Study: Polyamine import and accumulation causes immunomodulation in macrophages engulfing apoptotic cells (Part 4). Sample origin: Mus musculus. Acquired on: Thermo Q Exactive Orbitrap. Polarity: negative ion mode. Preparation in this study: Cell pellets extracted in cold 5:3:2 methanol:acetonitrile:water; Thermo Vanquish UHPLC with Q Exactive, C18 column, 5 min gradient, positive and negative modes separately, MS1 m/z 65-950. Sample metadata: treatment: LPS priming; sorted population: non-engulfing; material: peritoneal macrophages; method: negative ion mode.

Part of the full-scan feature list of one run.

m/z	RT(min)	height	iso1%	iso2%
869.532	2.10	8.3e3	-	-
217.072	2.15	5.2e3	-	-
110.011	2.16	9.3e3	-	-
171.138	2.16	1.1e5	11	-
257.115	2.16	6.7e3	-	-
109.050	2.16	6.2e3	-	-
103.002	2.17	6.8e3	-	-
122.030	2.17	5.8e3	-	-
150.049	2.18	5.2e3	-	-
271.228	2.19	1.7e4	-	-
174.085	2.19	5.9e3	-	-
174.030	2.19	5.2e3	-	-
98.011	2.20	7.8e4	-	-
165.985	2.20	1.7e4	-	-
151.069	2.20	5.4e3	-	-
269.212	2.20	2.0e4	-	-
444.244	2.20	1.5e4	-	-
248.973	2.20	6.8e3	-	-
226.073	2.20	6.6e3	-	-
341.173	2.21	1.9e4	-	-
125.017	2.21	1.4e4	-	-
220.083	2.21	6.5e3	-	-
194.097	2.22	9.1e3	-	-
114.029	2.22	7.9e3	-	-
233.154	2.23	2.5e4	-	-
177.985	2.23	1.1e4	-	-
313.238	2.23	1.0e4	-	-
183.015	2.23	6.3e3	-	-
185.154	2.24	3.2e4	-	-
165.004	2.24	1.5e4	-	-
137.022	2.24	1.4e4	-	-
179.020	2.24	1.2e4	-	-
104.011	2.24	9.2e3	-	-
181.036	2.24	7.7e3	-	-
445.238	2.25	1.7e4	-	-
150.017	2.25	8.1e3	-	-
67.000	2.25	7.6e3	-	-
123.006	2.25	2.2e4	-	-
96.044	2.25	8.5e3	-	-
112.026	2.25	8.5e3	-	-
147.055	2.25	7.9e3	-	-
116.922	2.26	1.5e4	-	-
89.994	2.26	1.4e4	-	-
102.001	2.26	1.3e4	-	-
122.022	2.27	1.3e4	-	-
216.052	2.28	1.5e4	-	-
534.408	2.28	1.3e4	-	-
76.002	2.28	9.1e3	-	-
182.056	2.28	6.8e3	-	-
92.010	2.28	2.5e4	-	-
509.361	2.28	1.2e4	-	-
205.159	2.29	6.6e4	-	-
443.241	2.29	4.5e4	-	-
248.973	2.29	1.4e4	-	-
168.040	2.29	8.7e3	-	-
146.022	2.30	1.4e4	-	-
170.071	2.30	1.0e4	-	-
174.085	2.30	1.0e4	-	-
148.038	2.30	9.9e3	-	-
179.093	2.30	9.3e3	-	-
164.009	2.30	9.2e3	-	-
99.007	2.30	9.2e3	-	-
169.014	2.30	9.0e3	-	-
274.145	2.31	1.8e4	-	-
167.020	2.31	1.7e4	-	-
114.006	2.31	1.5e4	-	-
160.025	2.31	1.2e4	-	-
126.066	2.31	1.1e4	-	-
160.038	2.31	1.1e4	-	-
148.033	2.32	1.3e4	-	-
119.007	2.32	1.2e4	-	-
202.109	2.32	1.2e4	-	-
109.050	2.32	1.1e4	-	-
105.027	2.32	8.5e3	-	-
147.019	2.32	1.4e4	-	-
256.095	2.32	9.1e3	-	-
199.169	2.33	1.1e5	-	-
132.899	2.33	1.0e4	-	-
283.264	2.33	9.8e3	-	-
297.243	2.34	3.7e4	-	-
391.305	2.34	3.1e4	-	-
299.259	2.34	2.0e4	-	-
212.068	2.34	1.7e4	-	-
224.068	2.34	1.1e4	-	-
226.109	2.34	1.1e4	-	-
265.147	2.34	1.1e4	-	-
417.340	2.34	1.0e4	-	-
85.998	2.34	1.4e4	-	-
167.056	2.34	1.1e4	-	-
168.077	2.34	1.1e4	-	-
185.065	2.34	9.9e3	-	-
155.000	2.35	8.9e3	-	-
225.185	2.37	3.1e4	-	-
159.938	2.37	1.6e4	-	-
108.046	2.38	3.0e4	-	-
114.008	2.38	2.6e4	-	-
534.408	2.38	1.4e4	-	-
253.120	2.38	1.3e4	-	-
253.095	2.38	1.0e4	-	-
214.084	2.38	9.3e3	-	-
98.043	2.38	8.4e3	-	-
116.923	2.38	2.7e4	-	-
199.081	2.38	1.3e4	-	-
70.011	2.38	1.2e4	-	-
97.027	2.38	1.2e4	-	-
235.073	2.39	1.2e4	-	-
160.033	2.39	9.6e3	-	-
96.044	2.40	1.4e4	-	-
114.008	2.40	3.5e4	-	-
144.043	2.40	3.1e4	-	-
166.015	2.40	1.6e4	-	-
362.285	2.40	1.4e4	-	-
249.089	2.40	1.4e4	-	-
96.027	2.40	9.6e3	-	-
81.003	2.41	9.9e3	-	-
201.077	2.41	2.6e4	-	-
148.025	2.41	1.5e4	-	-
224.068	2.41	1.3e4	-	-
132.922	2.41	1.3e4	-	-
125.009	2.41	1.2e4	-	-
154.040	2.41	1.2e4	-	-
150.041	2.41	9.7e3	-	-
122.046	2.42	1.3e4	-	-
147.055	2.42	1.3e4	-	-
193.036	2.42	1.2e4	-	-
137.022	2.43	1.5e4	-	-
105.027	2.43	1.3e4	-	-
213.185	2.43	3.7e4	-	-
118.014	2.43	1.8e4	-	-
92.012	2.43	1.6e4	-	-
244.083	2.43	1.5e4	-	-
122.011	2.43	1.4e4	-	-
201.096	2.43	1.1e4	-	-
134.046	2.44	3.0e4	-	-
187.098	2.44	2.0e4	-	-
190.036	2.44	1.7e4	-	-
184.025	2.44	1.7e4	-	-
168.999	2.44	1.6e4	-	-
178.025	2.44	1.2e4	-	-
67.000	2.44	1.1e4	-	-
124.003	2.44	1.1e4	-	-
114.029	2.44	1.0e4	-	-
102.955	2.44	9.2e3	-	-
129.019	2.45	1.5e4	-	-
133.027	2.45	1.5e4	-	-
165.004	2.45	1.5e4	-	-
277.217	2.45	5.5e4	-	-
144.043	2.45	3.2e4	-	-
226.092	2.46	1.9e4	-	-
183.041	2.46	1.4e4	-	-
124.026	2.46	1.3e4	-	-
164.009	2.46	1.1e4	-	-
171.101	2.47	3.1e4	-	-
201.052	2.47	1.2e4	-	-
144.055	2.47	1.5e5	-	-
162.077	2.47	6.9e4	-	-
188.093	2.47	6.5e4	-	-
239.104	2.47	4.4e4	-	-
116.923	2.47	3.2e4	-	-
270.110	2.47	1.8e4	-	-
157.122	2.47	1.7e4	-	-
216.853	2.47	1.6e4	-	-
71.012	2.47	1.3e4	-	-
212.093	2.48	6.5e4	-	-
224.093	2.48	2.6e4	-	-
116.931	2.48	2.4e4	-	-
218.104	2.48	2.4e4	-	-
192.088	2.48	1.5e4	-	-
175.098	2.48	1.5e4	-	-
162.053	2.48	1.4e4	-	-
362.285	2.48	1.4e4	-	-
819.593	2.48	1.2e4	-	-
99.007	2.48	9.3e3	-	-
239.201	2.48	2.8e4	-	-
92.012	2.48	1.9e4	-	-
148.033	2.48	1.2e4	-	-
115.075	2.48	1.2e4	-	-
120.027	2.49	8.9e3	-	-
149.082	2.50	2.6e4	-	-
133.022	2.50	1.1e4	-	-
198.077	2.50	1.5e5	-	-
227.104	2.50	5.2e4	-	-
114.008	2.50	2.8e4	-	-
231.099	2.50	2.1e4	-	-
282.110	2.50	1.8e4	-	-
137.082	2.50	1.4e4	-	-
155.045	2.50	1.4e4	-	-
166.015	2.50	1.4e4	-	-
179.093	2.50	1.4e4	-	-
185.065	2.50	1.3e4	-	-
242.104	2.50	1.3e4	-	-
245.079	2.50	1.2e4	-	-
68.994	2.50	1.1e4	-	-
885.548	2.51	1.7e4	-	-
160.025	2.51	1.4e4	-	-
131.024	2.51	1.3e4	-	-
147.019	2.51	1.2e4	-	-
164.009	2.51	1.0e4	-	-
176.082	2.52	1.9e4	-	-
109.050	2.52	1.3e4	-	-
